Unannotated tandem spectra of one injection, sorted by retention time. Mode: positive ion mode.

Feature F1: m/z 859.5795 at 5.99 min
442.0654/100|548.3254/55|844.4492/53
842.3774/36|856.4356/35|845.4539/33
226.9572/32|812.4310/31|846.4443/29
611.2891/26|810.4132/26|855.5797/26
476.2716/25|200.1062/25|837.4136/25
162.0937/24|224.0581/24|288.1560/24

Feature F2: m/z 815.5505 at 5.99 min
548.3285/100|812.4008/40|670.3060/32
813.4207/30|794.4034/29|640.2901/28
747.3760/26|638.2843/25|796.3885/25
549.3226/25|329.1810/23|672.3150/22
639.2607/20|561.2815/19|324.1235/18
797.3049/18|173.1361/18|368.0777/18

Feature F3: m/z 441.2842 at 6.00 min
355.1285/100|429.1651/74|297.0791/72
420.1657/72|428.6629/64|241.0844/59
366.1100/57|429.6705/54|371.1562/50
367.0169/50|336.6654/43|421.1653/43
358.0963/43|279.0930/40|205.0721/39
251.1014/39|421.6596/39|189.1070/39

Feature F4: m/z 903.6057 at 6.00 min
548.3300/100|549.3389/34|901.4683/26
900.4158/22|550.3331/20|444.0641/18
901.4143/17|900.5193/16|296.1708/15
268.9493/14|544.0372/14|858.9034/14
434.7063/14|548.4236/14|652.2629/14
527.3713/13|810.4245/13|302.0948/13

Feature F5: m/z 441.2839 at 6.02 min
419.6556/100|328.1830/78|187.0545/64
248.1488/63|414.0519/63|349.6650/62
227.0592/60|329.0957/60|289.6954/59
375.6616/59|429.1700/59|191.0195/58
362.0534/58|420.6714/58|192.0304/57
412.0323/57|152.0526/56|158.0498/56

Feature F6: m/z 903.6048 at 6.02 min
548.3243/100|449.0604/44|476.0226/42
478.0262/39|900.4154/29|651.2659/28
684.3583/27|454.0339/27|549.3223/27
577.0230/25|743.4368/25|438.2324/24
552.2291/24|558.2872/24|296.1674/24
493.0791/24|573.3762/24|845.7141/24

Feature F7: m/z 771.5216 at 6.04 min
752.3896/100|753.3859/36|754.3845/33
755.3928/17|750.3467/15|321.1349/12
253.0987/12|769.3902/12|242.1471/11
164.0992/11|768.3177/10|751.3487/10
735.3600/9|116.0646/9|758.3490/9
734.3911/9|351.1794/8|426.6606/8

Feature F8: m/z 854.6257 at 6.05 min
836.3828/100|850.3937/95|286.1494/88
487.1528/88|114.0543/87|318.1780/85
423.2306/82|840.3948/82|507.1704/79
852.3847/79|309.8548/75|362.0619/75
314.1437/70|839.4073/70|392.0734/69
442.0865/69|573.3762/69|628.2941/69

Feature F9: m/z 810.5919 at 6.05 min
808.3693/100|807.3655/85|651.2662/77
682.3813/73|522.2240/72|796.3891/72
283.7238/66|321.1422/64|164.0635/60
247.2083/60|382.2597/60|444.2107/60
428.2365/59|486.1737/59|323.1866/58
328.1420/57|392.1404/57|280.1114/56

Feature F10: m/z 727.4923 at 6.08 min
256.9093/100|243.1205/90|634.7660/84
436.8335/81|367.1386/78|384.2390/78
479.1949/78|280.1380/76|424.1031/76
710.3595/76|518.8727/75|660.3463/75
713.3734/75|233.1071/73|439.2328/73
648.0983/73|362.2285/71|376.1555/71

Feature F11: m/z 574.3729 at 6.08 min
214.1417/100|196.1313/69|215.1471/58
447.2780/53|186.1488/42|168.1369/32
197.1330/28|115.0128/23|475.2775/20
331.2220/19|200.1277/18|168.9299/17
235.1500/17|243.1422/17|548.3818/17
362.1971/17|232.1550/16|347.2339/16

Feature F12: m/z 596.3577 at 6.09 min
363.1856/100|383.1922/64|263.1379/46
364.1963/40|483.2414/38|196.1335/36
281.1472/19|401.1995/17|384.2020/16
484.2518/15|402.2056/13|379.1738/13
264.1370/12|250.1078/12|282.1486/9
218.1139/9|476.2703/9|550.2661/9

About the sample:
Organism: Cyanobacteria
Acquired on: maXis
Preparation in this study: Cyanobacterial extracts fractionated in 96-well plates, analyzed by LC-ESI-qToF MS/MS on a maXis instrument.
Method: LC-ESI-qToF MS/MS, maXis
Data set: Cyanobacteria
